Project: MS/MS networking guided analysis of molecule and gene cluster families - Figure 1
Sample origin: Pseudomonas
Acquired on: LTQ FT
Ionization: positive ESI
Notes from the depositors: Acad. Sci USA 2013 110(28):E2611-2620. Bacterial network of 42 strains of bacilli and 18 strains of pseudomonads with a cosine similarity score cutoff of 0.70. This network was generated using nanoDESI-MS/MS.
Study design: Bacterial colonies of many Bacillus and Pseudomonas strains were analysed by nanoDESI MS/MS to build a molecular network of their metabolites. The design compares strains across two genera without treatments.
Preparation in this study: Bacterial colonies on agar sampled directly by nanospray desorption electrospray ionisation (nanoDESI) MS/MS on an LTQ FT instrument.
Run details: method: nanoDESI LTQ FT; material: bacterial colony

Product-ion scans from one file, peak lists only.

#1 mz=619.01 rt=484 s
strong (>30%): 558.967 560.120 600.230 601.234 609.757
medium (5-30%): 472.302 486.371 487.338 490.356 498.975 501.483 503.396 504.340 505.230 527.984 529.167 544.544 547.474 553.808 557.704 561.118 573.263 574.359 575.334 582.207 583.098 602.204 608.778

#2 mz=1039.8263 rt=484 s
strong (>30%): 964.587 994.581 1020.381 1021.403 1022.291
medium (5-30%): 758.689 789.195 808.244 810.222 836.782 877.240 890.007 910.608 941.385 954.520 975.886 982.513 990.004 991.460 995.530 996.387 999.877 1002.333 1008.080 1009.145 1010.398 1014.110 1016.485

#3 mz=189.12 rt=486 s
strong (>30%): 126.155 143.122
medium (5-30%): 86.087 146.042 171.071
weak (<5%): 59.986 72.034 84.046 124.124 128.969 130.067 132.023 144.137 147.128 170.101 172.033

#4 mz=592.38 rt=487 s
strong (>30%): 547.126 573.304 574.303 575.396 582.309 583.015
medium (5-30%): 249.270 267.261 425.166 426.270 429.273 430.249 441.336 444.277 460.323 462.310 464.371 476.403 510.197 532.431 533.372 534.551 542.639 548.490 555.443 556.597 561.725 562.999

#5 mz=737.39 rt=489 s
strong (>30%): 692.181 718.242 719.266 727.595
medium (5-30%): 423.239 482.890 542.212 543.096 590.327 605.435 607.215 608.320 621.295 623.384 638.616 639.638 647.184 675.395 688.086 693.398 700.332 701.336 707.155 709.440 720.200 721.937 726.809 728.661

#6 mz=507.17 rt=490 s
strong (>30%): 310.214 488.196 497.126 498.126
medium (5-30%): 213.151 264.089 279.870 344.183 345.178 359.307 389.315 391.999 407.235 426.127 428.234 445.271 446.249 459.205 460.140 462.160 463.323 471.162 476.096 478.226 483.972 489.266 490.284 493.951

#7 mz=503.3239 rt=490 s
strong (>30%): 389.308 486.284 487.214 495.551 496.504
medium (5-30%): 234.085 236.004 263.265 272.024 277.828 280.193 288.294 359.049 371.097 373.297 387.262 391.238 413.971 415.263 430.319 445.258 461.427 468.187 469.238 488.379 493.199 494.669 498.200

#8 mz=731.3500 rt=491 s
strong (>30%): 407.286 509.253 570.268 617.347 671.060 686.299 688.328 712.293 713.541 714.346
medium (5-30%): 478.932 569.346 585.440 589.492 600.507 611.191 616.365 624.128 632.796 666.093 668.721 672.206 680.009 687.347 702.249 715.338 721.695 722.449

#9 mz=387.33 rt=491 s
strong (>30%): 369.272
medium (5-30%): 129.012 257.123 260.274 270.269 275.296 288.163 352.319 368.242 370.221 371.165 377.139 377.948 378.949
weak (<5%): 146.969 175.210 256.182 269.193 271.266 273.248 274.151 282.265 298.237 329.372 342.217 343.279 344.268 350.322

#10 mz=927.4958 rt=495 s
strong (>30%): 533.236 677.327 758.678 781.099 799.786 814.535 884.281 886.166 886.796 893.632 898.711 909.412 910.373 911.359 912.375
medium (5-30%): 425.079 515.239 596.394 608.218 699.577 731.446 759.472 788.068 796.556 811.953 823.221 894.253 919.103

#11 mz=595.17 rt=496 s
strong (>30%): 527.096 576.215 577.351 585.095 586.049
medium (5-30%): 414.394 432.266 466.327 477.462 479.391 510.029 515.450 530.276 534.187 535.365 537.492 540.389 549.170 550.201 551.214 557.987 559.265 564.267 567.441 578.226 582.156 582.986 587.079

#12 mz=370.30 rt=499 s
strong (>30%): 115.961 351.217 352.250
medium (5-30%): 129.116 158.061 197.123 234.922 241.125 250.072 255.864 257.134 266.229 272.198 278.844 280.019 304.046 313.386 321.214 323.356 324.254 325.212 326.199 334.659 347.176 347.954 353.275 354.302 362.384

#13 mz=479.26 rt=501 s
strong (>30%): 359.232 461.271
medium (5-30%): 236.060 237.174 256.091 305.238 350.360 364.201 405.210 412.209 419.021 421.353 434.267 435.372 442.319 443.330 448.254 460.326 462.244 466.729 469.203 469.965 470.855
weak (<5%): 365.364 366.165 389.231 397.142 456.954

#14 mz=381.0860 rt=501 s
strong (>30%): 339.152 364.209 365.312 366.189 373.048 374.129 374.836
medium (5-30%): 173.156 183.117 227.282 251.145 251.929 254.945 268.271 269.314 270.246 294.238 322.238 324.379 332.962 336.108 337.233 338.233 347.404 353.173 354.398 361.247 377.807

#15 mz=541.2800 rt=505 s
strong (>30%): 421.211 522.240 523.236 530.792 531.538 532.582
medium (5-30%): 272.204 300.042 366.229 370.878 393.450 410.299 411.153 412.426 424.097 426.431 428.359 450.141 459.058 474.053 483.540 495.103 496.282 497.296 505.268 524.195 525.355 533.615

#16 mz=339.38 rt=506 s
strong (>30%): 322.380
medium (5-30%): 271.099 293.171 320.316 321.143
weak (<5%): 193.183 226.258 241.175 242.158 249.292 250.254 254.887 257.994 264.025 272.180 273.899 277.263 278.217 281.166 281.962 294.270 295.300 301.943 316.129 323.214 331.388 332.262 333.156

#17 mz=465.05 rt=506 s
strong (>30%): 446.350 447.307 455.049 456.019
medium (5-30%): 237.177 238.202 240.155 241.074 285.147 288.117 303.266 328.276 332.203 356.269 372.678 398.161 399.973 406.320 418.182 419.306 420.266 421.140 424.348 428.162 429.272 448.440 452.387 458.507

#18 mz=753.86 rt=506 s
strong (>30%): 709.409 734.320 735.273 736.267
medium (5-30%): 429.208 471.209 515.347 591.234 593.252 605.445 621.372 623.294 624.318 634.284 638.443 662.965 671.717 688.126 693.241 694.263 708.422 710.451 716.145 717.395 718.193 737.475 743.271 744.051

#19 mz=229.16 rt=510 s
strong (>30%): 116.082 211.149
medium (5-30%): 70.035 86.108 169.055 183.137 212.084
weak (<5%): 113.996 117.022 129.101 139.157 159.164 166.145 168.049 169.961 181.147 182.181 184.157 186.174 201.161 209.954 213.192 220.189

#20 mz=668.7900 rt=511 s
strong (>30%): 649.356 650.342 651.352 659.027
medium (5-30%): 351.263 369.308 377.266 392.326 417.027 505.430 507.279 521.400 527.351 539.361 540.381 552.408 553.421 579.347 596.393 623.143 624.264 625.254 631.316 632.362 639.237 652.363 658.251 659.981

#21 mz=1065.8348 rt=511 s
strong (>30%): 851.278 852.407 1049.540
medium (5-30%): 563.311 591.332 753.357 814.413 826.541 842.928 894.735 904.288 936.292 951.139 977.804 978.701 1007.248 1010.268 1021.157 1022.491 1023.242 1031.859 1037.030 1046.286 1048.363 1050.545
weak (<5%): 952.477 1008.483 1032.644

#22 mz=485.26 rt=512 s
strong (>30%): 363.298 364.322
medium (5-30%): 258.058 259.051 365.353 466.238 467.162 468.265 476.485
weak (<5%): 260.084 362.256 371.127 372.168 425.497 426.320 427.389 435.950 439.218 440.239 441.250 442.427 450.418 454.528 469.855 472.730 473.561 474.690 477.438

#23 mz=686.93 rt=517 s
strong (>30%): 434.253 667.250 668.228 669.262 677.183
medium (5-30%): 353.257 426.181 429.282 457.357 515.273 516.287 524.500 525.361 539.283 553.352 555.257 557.348 570.706 596.250 621.464 627.361 641.396 642.265 650.328 656.230 664.322 670.328 676.406

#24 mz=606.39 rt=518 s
strong (>30%): 353.293 434.193 587.337 588.254 596.515
medium (5-30%): 263.196 283.173 433.362 434.982 443.269 444.340 490.353 492.327 493.382 506.450 515.383 523.905 525.466 539.516 545.121 559.941 561.349 562.228 569.145 583.711 589.351 590.520 597.556

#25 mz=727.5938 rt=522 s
strong (>30%): 535.270 685.290 710.266 711.305 712.327
medium (5-30%): 483.220 497.243 566.187 567.205 582.403 597.334 598.296 600.283 608.171 609.339 613.283 614.229 638.287 639.319 668.445 669.301 684.333 686.255 692.354 693.210 713.423 719.170 719.938

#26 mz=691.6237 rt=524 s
strong (>30%): 391.333 392.348 674.325 675.351 676.323
medium (5-30%): 374.317 377.365 378.334 393.345 409.338 410.322 498.309 499.347 511.340 512.431 527.349 530.239 561.196 579.339 632.487 648.234 649.394 657.211 666.632 682.835 683.494 684.347 685.388

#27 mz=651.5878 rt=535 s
strong (>30%): 351.329 352.312 377.402 378.379 634.422 635.439
medium (5-30%): 333.328 334.338 353.435 359.416 360.392 369.347 370.355 379.378 395.369 396.361 397.364 636.302
weak (<5%): 310.301 332.355 371.398 380.370 440.369 509.305 527.302 616.387 643.378 644.291

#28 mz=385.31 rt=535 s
strong (>30%): 367.232
medium (5-30%): 229.111 286.185 349.286 366.128 368.203
weak (<5%): 115.119 157.167 211.248 215.207 237.221 250.145 251.141 253.166 254.130 255.198 268.272 270.982 272.190 288.342 324.174 325.254 338.178 339.109 340.219 341.234 369.197 375.434

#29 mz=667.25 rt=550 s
strong (>30%): 391.337 409.424 647.455 648.423
medium (5-30%): 351.325 352.419 365.417 369.432 373.353 377.437 392.374 393.468 410.363 649.368 650.254 656.665 657.572
weak (<5%): 333.412 349.413 374.459 383.293 395.354 414.301 519.355 527.271 535.357 630.432 658.505

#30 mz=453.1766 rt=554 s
strong (>30%): 418.025 434.155 435.342 443.073 444.114
medium (5-30%): 226.153 229.219 282.207 311.359 326.290 329.219 352.124 354.425 355.324 361.851 363.094 387.834 399.942 406.262 408.026 411.258 421.787 424.324 427.023 429.990 431.812 436.491 437.384

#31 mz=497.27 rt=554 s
strong (>30%): 377.261
medium (5-30%): 256.027 378.347
weak (<5%): 256.999 264.262 272.130 384.150

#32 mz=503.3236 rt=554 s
strong (>30%): 234.059 381.249 382.204 484.214 485.256 486.299 493.539 494.513
medium (5-30%): 271.155 276.097 288.276 353.246 356.227 357.169 371.308 383.166 385.184 388.256 389.272 430.335 445.537 456.953 458.220 459.227 466.345 467.391 474.977 481.495

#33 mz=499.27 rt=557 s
strong (>30%): 378.333 379.283
medium (5-30%): 256.085 257.108 274.090 377.364 380.358
weak (<5%): 258.170 264.231 385.117 481.221 482.313 489.205

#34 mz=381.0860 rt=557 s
strong (>30%): 219.073 362.226 363.186 370.910 372.122
medium (5-30%): 211.164 247.054 249.186 251.214 255.029 260.233 267.321 289.946 291.180 312.703 320.842 322.792 327.899 330.119 343.372 344.128 345.186 349.757 351.705 359.677 364.153 368.688 372.922

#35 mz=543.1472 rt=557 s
strong (>30%): 410.187 423.284 524.158 525.212 526.274 533.024 534.162
medium (5-30%): 371.215 381.246 395.385 405.323 415.221 422.169 427.453 428.313 445.949 453.100 474.689 483.361 484.427 487.009 497.441 499.191 506.564 512.496 530.263 531.910 534.775

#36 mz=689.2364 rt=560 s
strong (>30%): 347.087 509.189 527.231 629.189
medium (5-30%): 365.201 467.242 510.207 516.592 528.194 569.131 630.210 670.595 671.302 672.357 679.460
weak (<5%): 348.241 366.144 436.966 517.209 517.872 570.279 574.607 575.385 599.205 628.149 643.107 669.697 678.647

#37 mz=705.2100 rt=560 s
strong (>30%): 563.464 564.485 686.293 687.339
medium (5-30%): 391.386 409.409 475.235 476.350 511.273 525.116 532.957 543.292 573.213 581.874 590.372 591.390 596.381 598.491 616.228 645.367 658.122 659.271 682.739 685.367 688.291 694.309 695.135 696.120

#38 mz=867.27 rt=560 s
strong (>30%): 705.327 807.210
medium (5-30%): 543.228 623.352 637.440 673.174 687.301 702.401 704.330 736.947 745.963 753.475 758.869 760.112 766.508 776.711 808.289 821.624 822.782 823.605 827.532 830.379 838.388 847.254 848.346 849.275 850.215 857.643

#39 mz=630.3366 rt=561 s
strong (>30%): 516.341 611.213 612.281 613.312 620.271 621.262
medium (5-30%): 401.290 467.285 481.308 482.389 483.347 511.551 514.374 517.161 529.395 569.196 583.171 585.238 586.286 587.239 593.147 594.305 595.418 602.022 614.126 615.951 619.561 621.912

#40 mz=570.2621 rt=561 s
strong (>30%): 509.177 551.341 552.261 553.264 560.140 561.035
medium (5-30%): 407.473 441.153 442.163 448.864 449.866 454.364 455.252 456.166 457.091 470.527 479.190 480.184 498.157 504.555 506.925 508.289 510.265 525.530 533.446 539.125 540.210 562.165

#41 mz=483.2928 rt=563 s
strong (>30%): 258.064 363.308
medium (5-30%): 361.257 362.281 364.280
weak (<5%): 138.149 248.227 256.111 257.080 259.263 438.313 439.280 464.318 465.158 466.169 474.111 474.805

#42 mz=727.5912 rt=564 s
strong (>30%): 683.423 684.325 708.487 709.340 710.253 717.676 718.662
medium (5-30%): 385.177 499.376 527.183 533.256 565.198 580.398 585.475 597.331 599.358 607.231 611.529 613.291 637.401 665.242 666.183 673.181 682.531 691.242 697.371 699.559 711.212

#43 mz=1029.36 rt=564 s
strong (>30%): 867.266 969.226 970.343
medium (5-30%): 705.227 848.725 849.355 868.375 909.330 1010.304 1011.357
weak (<5%): 524.790 687.267 750.358 830.236 850.262 858.240 870.886 889.571 910.295 975.698 983.096 984.230 989.216 1002.257 1008.597 1012.237 1014.655 1016.706

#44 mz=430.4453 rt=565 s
strong (>30%): 203.079 411.275 412.287 413.272 420.509 421.483
medium (5-30%): 215.263 229.234 230.229 245.146 313.386 339.005 340.091 341.139 348.310 370.330 383.126 384.207 385.297 386.367 387.382 393.078 394.291 395.178 414.894 417.674 422.359 423.482

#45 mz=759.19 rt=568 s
strong (>30%): 255.036 515.467 588.205 596.334 740.366 741.464 749.153
medium (5-30%): 344.195 425.114 426.291 506.365 507.341 527.220 587.305 597.365 643.220 645.250 668.189 669.004 677.007 677.948 700.467 713.595 714.302 715.301 729.265 742.379 749.879

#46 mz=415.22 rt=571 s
strong (>30%): 396.326 397.287
medium (5-30%): 119.121 203.068 229.235 244.158 286.151 288.281 301.295 302.205 355.102 369.128 378.315 379.322 398.307 405.132 406.025 406.948
weak (<5%): 245.121 283.268 287.276 325.202 356.233 368.184 370.209 371.216 402.751 408.117

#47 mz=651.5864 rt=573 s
strong (>30%): 351.300 377.370 395.335 633.405
medium (5-30%): 333.354 352.373 359.409 369.318 378.387 632.509 634.423
weak (<5%): 263.291 305.244 309.304 331.305 335.399 349.421 360.396 370.426 371.402 396.463 413.397 501.574 519.358 615.507 641.512

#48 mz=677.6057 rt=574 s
strong (>30%): 377.285 395.329 659.451
medium (5-30%): 359.286 378.325 396.326 660.416
weak (<5%): 332.321 334.292 335.311 360.246 379.448 413.339 507.175 515.269 527.487 596.433 641.470 642.359 658.449 667.100 668.126

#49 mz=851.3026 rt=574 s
strong (>30%): 509.190 527.217 671.241 689.234 791.210
medium (5-30%): 347.087 365.278 467.237 510.325 528.305 629.260 672.230 690.217 731.261 792.236 833.253
weak (<5%): 348.089 692.580 732.341 751.427 761.390 822.872 831.499 832.272 834.251

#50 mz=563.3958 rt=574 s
strong (>30%): 544.239 545.285 553.525
medium (5-30%): 328.921 368.084 415.338 433.297 434.367 445.274 447.353 456.427 464.127 472.202 486.354 497.506 500.195 501.421 518.215 519.323 523.958 526.234 527.290 533.858 535.135 540.127 546.252 550.249 554.675

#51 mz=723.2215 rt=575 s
strong (>30%): 704.266 705.354 713.053
medium (5-30%): 408.190 439.436 468.050 526.945 528.052 576.319 591.327 594.387 607.233 608.330 632.065 633.232 662.153 664.155 665.056 677.466 678.341 679.266 686.268 687.424 693.283 694.423 706.301 713.908 714.617
